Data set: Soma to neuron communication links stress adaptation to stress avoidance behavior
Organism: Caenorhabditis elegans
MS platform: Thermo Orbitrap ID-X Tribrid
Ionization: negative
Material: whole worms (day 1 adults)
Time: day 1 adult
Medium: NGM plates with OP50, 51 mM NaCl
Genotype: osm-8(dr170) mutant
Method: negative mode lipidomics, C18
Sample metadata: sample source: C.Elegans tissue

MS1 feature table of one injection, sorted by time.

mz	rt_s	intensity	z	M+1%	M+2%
527.2856	574	3.7e4	-	-	-
513.3791	574	3.7e4	-	-	-
547.3121	575	7.4e4	-	-	-
385.2955	575	6.8e4	-	-	-
389.2539	575	4.6e4	-	-	-
415.3061	575	4.5e4	-	-	-
367.1758	575	4.3e4	-	-	-
453.3580	575	3.9e4	-	-	-
772.5120	577	1.9e5	-	-	-
353.1602	577	6.1e4	-	-	-
387.2747	577	6.0e4	-	-	-
871.5317	577	5.5e4	-	-	-
425.2175	577	4.5e4	-	-	-
607.3330	577	4.2e4	-	-	-
477.1974	577	4.0e4	-	-	-
479.2129	577	3.8e4	-	-	-
309.2796	577	3.7e4	-	-	-
783.5169	578	9.8e4	1	54	-
346.1584	578	5.4e4	-	-	-
416.2367	578	5.3e4	-	-	-
314.1324	578	5.0e4	-	-	-
339.2172	578	3.8e4	-	-	-
792.5173	580	2.2e5	1	55	-
761.5805	580	1.3e5	1	42	-
559.3120	580	7.4e4	-	-	-
411.3112	580	6.7e4	-	-	-
587.3068	580	5.1e4	-	-	-
471.2959	580	5.0e4	-	-	-
476.2578	580	4.5e4	-	-	-
492.2527	580	4.0e4	-	-	-
822.5487	581	2.6e5	1	40	-
517.2286	581	5.5e4	-	-	-
457.3166	581	4.8e4	-	-	-
433.2802	581	4.6e4	-	-	-
549.2548	581	4.4e4	-	-	-
513.2699	581	4.4e4	-	-	-
402.2209	581	4.4e4	-	-	-
411.2383	581	4.2e4	-	-	-
297.0972	581	4.0e4	-	-	-
260.1581	581	3.7e4	-	-	-
764.5434	583	1.3e5	1	63	-
762.5067	583	6.1e4	-	-	-
443.3010	583	5.4e4	-	-	-
934.5775	585	1.0e5	-	-	-
884.5618	585	9.8e4	-	-	-
415.1604	585	4.6e4	-	-	-
563.2706	586	5.6e4	-	-	-
459.1867	586	4.8e4	-	-	-
499.3272	586	4.1e4	-	-	-
478.2373	586	3.6e4	-	-	-
446.2108	588	3.6e4	-	-	-
922.5777	589	1.6e5	1	50	24
549.3277	589	4.4e4	-	-	-
674.4758	591	2.2e5	1	32	-
878.5903	591	6.5e4	-	-	-
603.3017	591	4.8e4	-	-	-
1004.5800	591	4.1e4	-	-	-
772.5123	592	2.1e5	1	46	-
747.4964	592	1.8e5	1	45	-
797.5329	592	1.3e5	-	-	-
742.5372	592	5.0e4	-	-	-
393.1761	592	3.9e4	-	-	-
415.3061	592	3.8e4	-	-	-
790.5382	594	1.4e5	1	52	-
972.5932	594	1.3e5	1	52	-
809.5327	594	9.1e4	-	-	-
897.5473	595	1.6e5	1	56	-
833.4960	595	4.9e4	-	-	-
739.4786	597	1.2e5	1	51	-
416.2003	597	4.0e4	-	-	-
503.2129	597	3.8e4	-	-	-
686.4755	598	1.8e5	1	53	-
810.5292	601	1.0e5	-	-	-
457.2076	601	8.1e4	-	-	-
469.2802	601	4.8e4	-	-	-
261.1705	601	4.7e4	-	-	-
750.5069	601	4.6e4	-	-	-
460.2631	601	4.4e4	-	-	-
437.2024	601	4.3e4	-	-	-
457.3166	601	4.1e4	-	-	-
816.5658	601	4.0e4	-	-	-
481.2287	601	4.0e4	-	-	-
884.5618	603	1.4e5	-	-	-
439.3788	603	9.0e4	-	-	-
730.5025	603	8.7e4	1	41	-
448.2266	603	5.7e4	-	-	-
605.3176	603	5.5e4	-	-	-
477.3063	603	5.4e4	-	-	-
565.2861	603	3.6e4	-	-	-
818.4944	604	2.5e5	1	49	-
756.5173	604	2.0e5	1	43	-
733.5019	604	9.9e4	1	66	-
343.2486	604	8.7e4	-	-	-
331.2124	604	5.4e4	-	-	-
559.3483	604	4.9e4	-	-	-
339.2172	604	4.5e4	-	-	-
289.9981	604	4.4e4	-	-	-
547.2390	604	3.8e4	-	-	-
503.2858	606	1.2e5	-	-	-
457.2803	606	1.0e5	-	-	-
295.1186	606	7.5e4	-	-	-
436.2265	606	6.1e4	-	-	-
767.5567	606	6.1e4	-	-	-
397.2955	606	5.8e4	-	-	-
474.2859	606	5.1e4	-	-	-
573.3276	606	4.9e4	-	-	-
281.1029	606	4.8e4	-	-	-
327.1082	606	4.8e4	-	-	-
651.3231	606	4.7e4	-	-	-
485.3115	606	4.6e4	-	-	-
605.2809	606	4.6e4	-	-	-
367.1757	606	4.3e4	-	-	-
427.3424	606	4.1e4	-	-	-
513.2336	606	3.9e4	-	-	-
527.2856	606	3.6e4	-	-	-
711.4963	607	1.5e5	-	-	-
399.2384	607	1.2e5	-	-	-
441.2490	607	1.0e5	-	-	-
299.2226	607	9.2e4	-	-	-
369.1551	607	8.7e4	-	-	-
475.2908	607	8.4e4	-	-	-
661.3441	607	8.1e4	-	-	-
478.2372	607	6.1e4	-	-	-
673.3440	607	6.0e4	-	-	-
585.2897	607	5.8e4	-	-	-
302.1690	607	5.1e4	-	-	-
451.2546	607	4.8e4	-	-	-
401.2904	607	4.8e4	-	-	-
459.2959	607	4.7e4	-	-	-
675.3596	607	4.4e4	-	-	-
645.3492	607	4.0e4	-	-	-
511.3635	607	3.7e4	-	-	-
667.3316	609	1.8e5	1	45	-
699.3210	609	1.5e5	-	-	-
589.3224	609	1.1e5	-	-	-
325.2382	609	1.1e5	-	-	-
569.2964	609	9.5e4	-	-	-
745.4017	609	7.9e4	-	-	-
707.3651	609	6.3e4	-	-	-
631.3332	609	6.2e4	-	-	-
561.3278	609	5.8e4	-	-	-
474.2423	609	5.7e4	-	-	-
369.2278	609	5.7e4	-	-	-
389.2539	609	5.3e4	-	-	-
415.3062	609	5.0e4	-	-	-
557.2963	609	5.0e4	-	-	-
300.1169	609	4.7e4	-	-	-
543.3171	609	4.4e4	-	-	-
416.2367	609	4.2e4	-	-	-
309.1342	609	4.1e4	-	-	-
731.3858	610	1.6e5	1	60	-
298.2466	610	1.1e5	-	-	-
621.3046	610	1.0e5	-	-	-
623.3023	610	7.2e4	-	-	-
483.3321	610	6.1e4	-	-	-
798.5276	610	5.9e4	-	-	-
469.3165	610	4.8e4	-	-	-
513.3063	610	4.0e4	-	-	-
713.4950	612	1.1e5	-	-	-
692.3228	612	8.0e4	-	-	-
357.2642	612	5.6e4	-	-	-
372.1742	612	4.1e4	-	-	-
357.1186	612	3.9e4	-	-	-
383.3162	612	3.9e4	-	-	-
934.5776	613	1.5e5	1	63	-
513.3431	613	4.4e4	-	-	-
724.5143	615	1.8e5	1	51	-
476.2579	615	4.4e4	-	-	-
455.3010	615	4.4e4	-	-	-
269.1756	616	1.3e5	-	-	-
855.5493	616	3.7e4	-	-	-
722.4632	618	5.4e4	-	-	-
261.1706	618	4.1e4	-	-	-
897.5483	620	1.6e5	1	59	-
325.3110	620	5.6e4	-	-	-
662.4760	621	1.1e5	1	42	-
659.5463	621	7.5e4	-	-	-
555.3832	621	6.7e4	-	-	-
557.3330	621	4.1e4	-	-	-
712.4916	623	2.1e5	-	-	-
373.2592	623	3.8e4	-	-	-
520.2845	623	3.6e4	-	-	-
297.0470	624	1.3e5	-	-	-
791.5906	624	9.3e4	-	-	-
314.0774	624	8.8e4	-	-	-
315.0754	624	4.9e4	-	-	-
869.5625	626	6.8e4	1	62	-
453.3580	626	3.9e4	-	-	-
808.5126	626	3.8e4	-	-	-
809.5334	627	1.1e5	1	58	-
1030.5962	627	6.8e4	-	-	-
309.2798	627	4.0e4	-	-	-
760.5124	629	2.0e5	1	49	-
849.6196	629	1.2e5	1	66	-
787.6296	629	1.1e5	-	-	-
411.2020	629	5.8e4	-	-	-
491.2129	629	4.2e4	-	-	-
479.2130	629	4.1e4	-	-	-
415.3060	630	5.0e4	-	-	-
389.1449	630	4.0e4	-	-	-
